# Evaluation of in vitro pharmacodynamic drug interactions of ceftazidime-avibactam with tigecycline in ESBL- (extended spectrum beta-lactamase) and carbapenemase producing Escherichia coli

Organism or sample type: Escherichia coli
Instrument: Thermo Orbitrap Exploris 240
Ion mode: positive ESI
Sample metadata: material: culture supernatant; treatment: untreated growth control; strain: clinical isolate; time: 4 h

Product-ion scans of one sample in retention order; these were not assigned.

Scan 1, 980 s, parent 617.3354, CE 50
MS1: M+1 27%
84.081 100.0
70.065 75.0
129.102 57.2
617.334 33.9
229.218 21.4

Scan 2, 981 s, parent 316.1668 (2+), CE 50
228.431 100.0
70.065 71.3
228.398 52.0
303.176 14.1
398.678 13.6
128.781 12.7
329.161 12.7
72.081 12.2

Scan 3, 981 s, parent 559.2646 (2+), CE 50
228.424 100.0
129.102 34.0
309.894 32.1
502.417 30.0

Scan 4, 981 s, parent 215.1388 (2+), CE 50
70.065 100.0
215.139 7.1
228.433 4.8
228.400 4.1
116.071 2.5
72.081 2.4
98.096 1.1

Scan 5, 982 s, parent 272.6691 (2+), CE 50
70.065 100.0
228.410 51.8
84.081 41.4
72.081 31.5
60.056 22.4
120.513 12.6
108.380 10.9
133.504 10.9
277.451 10.0
100.858 10.0

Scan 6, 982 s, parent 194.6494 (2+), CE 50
84.081 100.0
228.417 31.0
86.097 18.3
95.025 11.7
95.017 10.6
70.065 10.6
57.719 9.2
61.664 8.6
66.139 8.5
59.871 8.1
64.286 8.1
77.368 7.9

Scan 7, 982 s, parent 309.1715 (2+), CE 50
84.081 100.0
129.102 80.6
228.420 39.2
70.065 26.1
432.220 21.7
69.594 10.5
102.055 10.2
101.917 9.3
197.741 9.2
72.237 9.0

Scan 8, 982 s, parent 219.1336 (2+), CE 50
74.060 100.0
86.096 71.2
60.044 70.4
228.403 59.7
84.081 50.0
228.435 48.7
72.081 44.0
91.054 25.5
136.076 21.0
355.284 17.0
56.426 16.6
164.169 16.6
76.838 16.4
107.166 16.4

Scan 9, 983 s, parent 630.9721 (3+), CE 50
228.418 100.0
760.409 17.7
759.885 17.0
152.288 15.2
297.536 13.8

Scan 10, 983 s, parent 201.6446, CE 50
72.081 100.0
84.081 84.3
70.065 73.5
46.669 20.8
79.707 19.8

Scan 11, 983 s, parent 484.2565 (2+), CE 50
228.406 100.0
187.108 29.6
616.623 23.8
171.077 19.1
357.883 18.7
716.275 18.4
345.982 17.5
315.196 17.5
212.363 16.6
226.210 15.6

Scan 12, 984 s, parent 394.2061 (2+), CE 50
228.422 100.0
84.081 45.4
129.102 34.2
515.253 21.2
554.054 15.8
140.291 14.7
293.372 14.5
146.770 14.2
146.754 12.4

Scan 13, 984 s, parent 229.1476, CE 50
70.065 100.0
84.081 9.5
86.097 1.6
116.071 1.1

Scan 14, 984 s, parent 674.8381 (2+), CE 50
674.844 100.0
228.406 73.1
723.238 24.5
1077.106 23.2
181.009 23.0
141.480 21.0
625.022 20.4

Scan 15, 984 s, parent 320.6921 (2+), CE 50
84.081 100.0
110.071 81.3
129.102 33.5
228.422 28.5
223.155 14.3
240.485 12.5
512.468 11.1
83.060 11.0
108.328 10.3
103.838 10.0
200.339 9.5

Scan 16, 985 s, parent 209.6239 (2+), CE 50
70.065 100.0
84.081 89.3
228.429 30.0
84.044 22.8
113.845 16.3
57.528 16.2
133.710 16.1
68.185 15.9
140.482 15.7
143.416 15.5

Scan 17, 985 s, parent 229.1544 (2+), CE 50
70.065 100.0
84.081 10.3
229.154 4.4
86.096 1.7
116.071 1.0

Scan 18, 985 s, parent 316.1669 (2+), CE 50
228.418 100.0
70.065 50.2
72.081 32.5
437.755 16.8
143.994 16.0
142.825 14.1
115.087 13.9
171.151 13.5
291.930 13.4
140.765 12.8
73.022 12.7

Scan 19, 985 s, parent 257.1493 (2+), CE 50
98.096 100.0
98.060 33.8
70.065 23.1
228.433 21.7
84.081 19.3
228.403 18.4
139.087 14.5
70.709 9.8
139.928 8.1
318.957 8.0
60.967 7.5
441.502 7.5

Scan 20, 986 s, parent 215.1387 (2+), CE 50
70.065 100.0
215.138 3.9
72.081 2.8
228.412 2.0
116.071 1.3

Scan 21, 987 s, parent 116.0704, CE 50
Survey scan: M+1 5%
70.065 100.0
116.070 22.3

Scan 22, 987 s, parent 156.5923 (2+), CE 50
110.071 100.0
70.065 35.6
83.060 19.7
60.056 14.6
228.402 14.5
82.053 12.8
175.118 11.5
93.044 11.0
228.435 10.5
116.071 7.1
111.075 4.3
95.060 4.0
130.098 3.7
56.049 3.3

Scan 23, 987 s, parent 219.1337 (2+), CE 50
74.060 100.0
228.417 90.1
86.096 84.9
60.044 48.2
84.081 47.1
72.081 35.0
132.102 23.2
173.128 16.6
52.128 13.3

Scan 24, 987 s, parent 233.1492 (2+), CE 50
74.060 100.0
228.414 48.8
86.096 48.1
56.049 19.4
142.129 14.1
84.081 13.1
240.408 12.9
59.544 12.9
260.265 12.3
60.621 12.2
97.922 11.5
58.056 11.5

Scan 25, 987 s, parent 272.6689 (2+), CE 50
228.423 100.0
70.065 93.8
84.081 31.1
60.055 21.2
72.081 18.1
370.190 16.3
117.792 15.9
116.982 15.9
85.947 15.6

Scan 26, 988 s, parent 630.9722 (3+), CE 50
228.430 100.0
228.398 39.8
568.646 12.7
675.753 11.8
481.707 10.4
395.641 10.3
636.166 10.3
302.185 10.1
469.236 10.0
219.776 9.9

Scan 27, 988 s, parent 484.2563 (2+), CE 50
228.410 100.0
228.440 28.9
560.950 15.7
640.537 14.0

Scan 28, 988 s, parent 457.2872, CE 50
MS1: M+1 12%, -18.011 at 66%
70.065 100.0
84.081 75.8
457.284 54.9
217.881 26.3

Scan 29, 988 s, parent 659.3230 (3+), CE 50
228.408 100.0
911.957 46.7
420.568 42.4
322.149 41.8
159.671 41.4
1416.501 39.4
292.297 36.8
273.708 36.6
306.719 33.8

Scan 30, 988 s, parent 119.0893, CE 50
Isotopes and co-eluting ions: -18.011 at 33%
73.084 100.0
78.134 27.6
47.142 27.1
98.133 26.8
100.419 26.7
55.704 26.0
55.707 25.1
50.286 24.7

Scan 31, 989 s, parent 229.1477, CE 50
70.065 100.0
84.081 3.9
86.096 1.7

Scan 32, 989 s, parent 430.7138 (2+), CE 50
228.424 100.0
307.040 27.5
129.102 23.9
95.774 22.4
266.396 21.6
165.895 20.5

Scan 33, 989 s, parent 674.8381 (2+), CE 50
228.428 100.0
228.444 48.5
674.841 44.7
228.374 40.9
141.282 26.9
851.430 26.8
167.895 23.4

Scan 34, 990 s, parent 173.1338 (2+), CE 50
84.081 100.0
70.065 78.4
228.431 38.1
60.081 32.4
175.119 23.6
228.401 20.2
56.049 17.7
69.540 13.5
72.081 12.6
57.030 12.6
58.809 12.4
53.395 12.3
119.618 11.8
103.450 11.6

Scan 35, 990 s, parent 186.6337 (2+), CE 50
70.065 100.0
84.081 77.0
228.431 74.9
228.399 41.0
68.886 18.0
192.295 13.7

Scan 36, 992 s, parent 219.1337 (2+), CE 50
228.407 100.0
74.060 73.0
60.044 58.9
84.080 52.5
86.096 49.3
228.439 23.6
72.081 20.7
132.101 17.3
56.050 15.6
231.241 12.8
115.736 12.7
62.607 12.1
185.930 11.9
94.715 11.1

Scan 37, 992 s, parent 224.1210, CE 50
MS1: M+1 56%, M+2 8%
84.081 100.0
110.071 42.3
136.076 40.6
85.923 19.0

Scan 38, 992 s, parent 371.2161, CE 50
84.081 100.0
110.071 61.4
86.096 55.5
83.046 53.5
133.013 53.3
77.914 45.2
57.077 44.0

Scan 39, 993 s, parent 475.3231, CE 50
84.081 100.0
129.102 32.7
228.424 20.8
66.144 11.4
108.773 11.2
67.698 10.4
72.709 10.2

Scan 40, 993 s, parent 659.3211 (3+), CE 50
228.404 100.0
228.435 49.8
911.946 44.3
911.450 35.4
158.287 21.9
930.099 21.2
562.201 20.7
1592.970 19.4
156.329 17.8
181.842 17.6
167.501 16.2

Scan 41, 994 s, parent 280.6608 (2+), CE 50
228.417 100.0
84.081 25.0
118.743 7.7
73.821 7.1
93.879 6.5
179.297 6.4
77.384 6.0
306.752 5.7

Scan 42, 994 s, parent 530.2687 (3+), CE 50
228.418 100.0
595.878 15.0
1041.401 13.6
170.974 12.5

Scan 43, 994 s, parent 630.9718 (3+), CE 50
228.407 100.0
1091.988 48.4
311.150 42.9
277.702 39.8
212.627 39.4

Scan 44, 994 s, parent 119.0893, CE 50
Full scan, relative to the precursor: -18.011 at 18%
73.084 100.0
73.052 36.7
49.991 34.2
73.568 32.6

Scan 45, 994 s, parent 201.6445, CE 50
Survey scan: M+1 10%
84.081 100.0
70.065 41.8
97.494 32.1

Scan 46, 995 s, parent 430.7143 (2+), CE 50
228.417 100.0
325.451 12.4
325.497 12.0
100.533 11.3
177.876 11.1
133.950 10.8
121.847 10.5
138.419 9.7
135.700 9.4

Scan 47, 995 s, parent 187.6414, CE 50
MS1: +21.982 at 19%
84.081 100.0
70.065 35.7
72.081 21.5
47.786 9.3
95.189 8.7
60.210 8.3
59.699 8.1

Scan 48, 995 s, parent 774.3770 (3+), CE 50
228.412 100.0
753.061 71.1
752.712 65.3
262.642 43.6
492.979 43.6
483.281 39.6
673.811 38.9

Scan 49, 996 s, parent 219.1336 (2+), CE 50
228.409 100.0
74.060 95.5
86.097 85.5
60.044 75.0
84.081 50.8
72.081 33.3
173.128 19.7
56.049 18.7
54.730 18.5
284.772 18.5
132.102 17.3

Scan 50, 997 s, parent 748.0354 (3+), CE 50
228.433 100.0
228.386 67.8
772.383 25.1

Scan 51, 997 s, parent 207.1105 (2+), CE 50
110.071 100.0
228.418 66.6
84.044 38.9
84.081 28.1
130.050 14.8
83.060 12.6
56.050 12.2
273.048 11.5
54.317 10.8
165.610 9.1
59.322 8.8
133.402 8.7
130.841 7.9

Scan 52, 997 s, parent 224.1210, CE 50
84.081 100.0
50.771 82.1
99.174 73.5
210.705 67.0
84.935 65.1
67.645 59.5

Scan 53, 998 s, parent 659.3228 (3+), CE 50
911.438 100.0
911.943 93.4
228.433 76.9
228.406 60.6
1868.472 52.4
282.463 47.8
1113.608 43.6
379.642 34.9
239.324 32.4

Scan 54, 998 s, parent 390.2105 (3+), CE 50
228.418 100.0
378.396 8.5
239.208 7.9
209.589 7.3

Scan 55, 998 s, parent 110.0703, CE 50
110.072 100.0
83.061 62.9
93.045 36.5
90.101 17.2

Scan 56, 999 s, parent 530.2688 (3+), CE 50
228.422 100.0
1349.428 31.5
1551.506 30.7
633.033 28.2
351.612 26.4

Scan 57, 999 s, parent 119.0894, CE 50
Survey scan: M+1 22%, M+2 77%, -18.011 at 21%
73.084 100.0
72.081 50.2
56.057 41.8
74.501 31.8

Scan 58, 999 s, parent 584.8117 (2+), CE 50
228.424 100.0
455.014 8.0
251.088 7.8
593.463 7.7
508.797 7.0
849.108 6.9
576.052 6.6
476.381 6.5
171.859 6.5
275.203 6.1

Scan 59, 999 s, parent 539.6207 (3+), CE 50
228.432 100.0
228.402 85.2
1136.286 44.5
668.343 42.3
568.790 40.0
164.996 37.8
168.078 37.5
190.245 36.2

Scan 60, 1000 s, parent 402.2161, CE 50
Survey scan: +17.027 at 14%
84.081 100.0
228.404 48.1
129.102 32.4
157.559 19.7
385.326 19.0
101.470 18.4
194.712 18.1

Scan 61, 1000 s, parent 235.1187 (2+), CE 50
228.405 100.0
228.437 50.2
235.119 48.4
110.071 42.5
70.065 17.6
169.346 8.6
121.569 8.4
469.328 8.2
59.531 8.0
69.065 7.9
197.394 7.5
82.076 6.9
56.678 6.6

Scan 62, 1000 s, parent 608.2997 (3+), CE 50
228.418 100.0
228.470 21.5
559.345 20.7
1197.699 19.6
164.432 19.1

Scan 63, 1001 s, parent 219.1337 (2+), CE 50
74.060 100.0
60.044 87.3
86.096 73.1
72.081 38.3
228.406 27.6
132.102 24.3
222.924 18.0
63.115 17.5
67.357 16.5
92.897 15.6
384.907 15.6

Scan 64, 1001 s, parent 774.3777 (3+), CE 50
753.044 100.0
228.411 99.8
752.719 54.7
869.658 53.0
523.444 40.5
604.982 39.9
300.392 38.6
238.867 38.0
320.837 37.4

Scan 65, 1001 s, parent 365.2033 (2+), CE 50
228.417 100.0
84.081 40.6
447.234 15.4
127.087 15.0
129.102 12.7
167.857 11.5
616.249 11.5
155.082 11.5
479.756 10.1

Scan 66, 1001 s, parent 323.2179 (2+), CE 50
228.411 100.0
84.081 26.4
228.443 11.5
97.152 6.5
280.313 6.3
114.460 6.2
93.909 6.0
95.548 6.0
284.011 6.0
359.008 6.0
155.182 5.9

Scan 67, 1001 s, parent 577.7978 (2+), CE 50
228.427 100.0
228.401 73.4
298.329 42.4
127.178 41.4
238.864 41.1
127.086 37.5
152.303 36.3
212.686 33.2

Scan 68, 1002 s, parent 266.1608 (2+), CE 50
110.071 100.0
84.081 21.1
129.102 17.7
228.417 13.8
249.134 9.4
266.161 8.2
93.045 6.2
83.060 5.7
248.149 4.1
70.065 3.2
82.053 3.0
369.495 2.6
176.118 2.5
72.081 2.5

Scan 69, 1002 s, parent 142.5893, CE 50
110.072 100.0
92.714 40.6
106.333 40.0
50.910 37.0

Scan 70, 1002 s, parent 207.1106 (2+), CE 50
110.071 100.0
228.418 63.5
84.044 55.8
84.081 39.8
83.060 18.0
130.050 17.2
102.055 15.2
56.049 13.1
360.560 10.6
324.308 9.6
226.096 9.2
159.999 8.1

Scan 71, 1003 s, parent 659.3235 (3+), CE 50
228.418 100.0
911.439 32.6
1843.642 18.0
911.950 17.8
175.237 16.3
398.933 16.1
187.656 13.6

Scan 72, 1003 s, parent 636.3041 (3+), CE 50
228.431 100.0
228.402 61.5
512.858 30.8
158.877 27.9

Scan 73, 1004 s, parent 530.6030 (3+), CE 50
228.418 100.0
444.267 12.4
287.661 12.4
289.043 11.8
198.211 11.5
468.126 11.5
153.636 10.7
189.427 10.3

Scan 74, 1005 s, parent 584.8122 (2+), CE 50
228.429 100.0
584.813 61.3
228.398 32.8
166.869 23.5
178.848 21.3

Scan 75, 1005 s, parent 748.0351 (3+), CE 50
228.423 100.0
1801.291 20.6
920.415 19.6
624.161 19.3
861.129 18.1
214.156 17.7
256.917 17.4
219.650 15.6

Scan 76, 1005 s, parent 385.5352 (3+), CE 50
228.431 100.0
228.400 54.0
129.103 34.1
382.461 19.9
139.477 18.6

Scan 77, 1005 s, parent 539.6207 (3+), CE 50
228.419 100.0
1079.778 36.4
1470.345 35.3
718.192 33.0
362.485 31.5

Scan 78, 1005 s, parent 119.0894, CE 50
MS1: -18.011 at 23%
73.084 100.0
72.081 45.2
49.953 33.2
88.908 32.2
55.921 30.7

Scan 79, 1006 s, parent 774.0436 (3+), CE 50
228.427 100.0
228.395 23.3
753.060 13.5
435.292 10.6
195.967 9.3

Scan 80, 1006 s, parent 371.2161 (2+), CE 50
228.409 100.0
84.081 43.0
110.071 35.0
129.102 18.4
596.207 17.1
111.577 16.8
118.450 16.7
439.648 14.9
195.343 14.4

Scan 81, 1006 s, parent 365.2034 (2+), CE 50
228.417 100.0
84.081 18.4
129.102 12.5
447.230 11.2
127.087 8.9
94.857 7.1
575.328 6.3
235.660 6.1
139.376 5.5
310.742 5.4

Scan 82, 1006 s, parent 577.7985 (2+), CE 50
228.426 100.0
127.086 32.3
196.419 25.6
1065.863 25.1
129.103 24.9
986.034 24.0
803.167 23.4
305.506 22.5

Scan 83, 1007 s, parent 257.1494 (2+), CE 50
98.096 100.0
98.060 42.6
228.402 33.0
228.435 31.1
70.065 21.3
126.055 12.0
59.802 9.9
84.081 9.9
65.452 9.1
101.193 8.9
192.269 8.1
73.466 8.0
360.236 7.9
382.581 7.8

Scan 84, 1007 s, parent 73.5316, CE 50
56.049 100.0
56.057 61.7
57.033 51.7
46.065 17.8
51.304 14.5
43.758 13.9
68.437 13.7
61.284 13.5
40.255 12.8
44.206 12.5
41.010 12.4

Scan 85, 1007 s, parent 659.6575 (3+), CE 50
228.431 100.0
911.442 67.0
911.940 64.8
228.401 59.9
463.422 42.4
329.770 40.0
338.422 37.2

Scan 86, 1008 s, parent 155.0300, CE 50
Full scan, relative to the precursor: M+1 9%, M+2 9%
86.096 100.0
86.009 68.7
84.081 62.3
114.003 46.6

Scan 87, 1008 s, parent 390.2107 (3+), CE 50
228.425 100.0
477.764 34.4
451.648 34.1
892.056 30.0
207.615 29.4
627.588 27.1
177.113 26.5

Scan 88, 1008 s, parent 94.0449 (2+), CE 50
71.029 100.0
62.024 81.6
73.532 17.4
82.537 13.2
62.524 11.5
82.014 9.9
50.516 7.1
104.769 6.2
46.362 5.6
139.528 5.2
89.574 5.1
55.305 5.1
120.924 4.8
147.046 4.7

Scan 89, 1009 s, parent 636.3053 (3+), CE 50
228.418 100.0
324.982 17.0

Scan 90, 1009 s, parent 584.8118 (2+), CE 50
228.402 100.0
228.434 98.1
584.818 79.0
767.435 35.7
807.587 29.6
140.487 28.6
198.598 27.8

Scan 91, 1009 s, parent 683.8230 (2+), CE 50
228.411 100.0
206.954 8.9
220.148 8.7
745.167 7.9
336.698 7.6
586.044 7.6
218.139 7.3
192.462 6.8
240.511 6.3
